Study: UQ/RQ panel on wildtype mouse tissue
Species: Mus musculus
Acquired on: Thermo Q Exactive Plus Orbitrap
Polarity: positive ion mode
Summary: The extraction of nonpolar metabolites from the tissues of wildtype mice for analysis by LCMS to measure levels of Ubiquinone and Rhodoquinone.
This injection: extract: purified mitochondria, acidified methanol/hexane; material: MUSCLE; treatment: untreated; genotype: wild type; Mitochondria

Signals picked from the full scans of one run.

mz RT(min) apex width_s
879.770 7.19 2.9e4 7
907.648 7.19 2.5e4 7
891.682 7.19 2.1e4 54
948.735 7.19 2.1e4 6
939.726 7.19 2.1e4 6
943.714 7.19 2.1e4 9
946.724 7.19 1.9e4 14
945.727 7.19 1.8e4 21
804.825 7.19 1.7e4 4
763.553 7.19 1.4e4 24
673.538 7.19 1.4e4 4
656.535 7.19 1.3e4 6
638.618 7.20 2.8e4 11
775.575 7.20 1.7e4 74
931.757 7.20 1.5e4 4
701.546 7.20 1.2e4 7
951.694 7.21 2.0e4 12
789.611 7.21 1.3e4 24
626.670 7.23 2.4e4 17
601.467 7.23 1.8e4 9
862.788 7.24 5.0e4 9
793.601 7.24 2.0e4 6
796.528 7.24 1.9e4 10
892.689 7.24 1.3e4 15
832.629 7.24 1.3e4 9
890.818 7.25 2.6e4 12
864.805 7.25 1.7e4 5
883.703 7.26 5.0e4 9
880.781 7.26 1.5e4 3
656.524 7.26 1.4e4 19
876.827 7.28 1.4e4 6
886.705 7.28 1.4e4 6
926.690 7.29 1.3e4 4
843.692 7.29 1.2e4 16
836.770 7.30 2.2e4 9
601.464 7.30 1.8e4 6
727.462 7.30 1.7e4 30
842.722 7.30 1.6e4 6
857.686 7.31 2.5e4 7
841.731 7.31 2.2e4 7
858.678 7.31 1.8e4 15
605.532 7.31 1.4e4 4
643.518 7.32 1.4e4 40
909.690 7.36 2.5e4 2
883.682 7.36 2.5e4 4
731.490 7.36 1.7e4 23
673.525 7.36 1.4e4 10
920.714 7.38 2.5e4 13
879.763 7.38 1.6e4 4
774.586 7.39 1.6e4 70
857.677 7.39 1.2e4 6
885.690 7.40 2.3e4 5
910.690 7.40 1.6e4 6
814.637 7.40 1.4e4 6
954.832 7.41 1.3e4 10
626.666 7.42 3.4e4 14
638.616 7.42 2.6e4 7
899.743 7.43 2.2e4 7
832.639 7.43 1.2e4 8
967.729 7.45 3.3e4 11
726.454 7.45 1.7e4 6
627.667 7.45 1.7e4 27
858.664 7.45 1.4e4 15
928.846 7.46 5.0e4 8
992.746 7.46 2.5e4 10
674.508 7.46 1.2e4 38
915.705 7.46 1.2e4 6
930.857 7.47 4.1e4 10
679.483 7.47 3.6e4 223
879.598 7.47 2.2e4 3
677.469 7.47 2.1e4 11
792.581 7.47 2.0e4 5
767.534 7.47 2.0e4 7
777.580 7.47 1.9e4 40
645.506 7.47 1.8e4 24
746.566 7.47 1.7e4 16
788.616 7.47 1.7e4 6
872.732 7.47 1.3e4 5
991.746 7.48 1.3e4 9
965.727 7.49 4.5e4 14
669.425 7.49 2.7e4 61
975.762 7.49 2.1e4 15
758.224 7.49 1.9e4 47
703.531 7.49 1.2e4 32
867.691 7.50 2.7e4 28
730.416 7.50 2.1e4 6
943.717 7.50 2.0e4 17
753.512 7.50 1.7e4 4
880.610 7.50 1.4e4 6
819.594 7.50 1.4e4 31
993.740 7.50 1.4e4 9
839.627 7.50 1.4e4 6
735.540 7.50 1.3e4 4
643.369 7.50 1.3e4 10
938.735 7.50 1.2e4 10
900.740 7.52 3.7e4 12
730.422 7.52 2.4e4 15
605.419 7.52 2.0e4 16
661.497 7.52 1.9e4 12
789.607 7.52 1.3e4 25
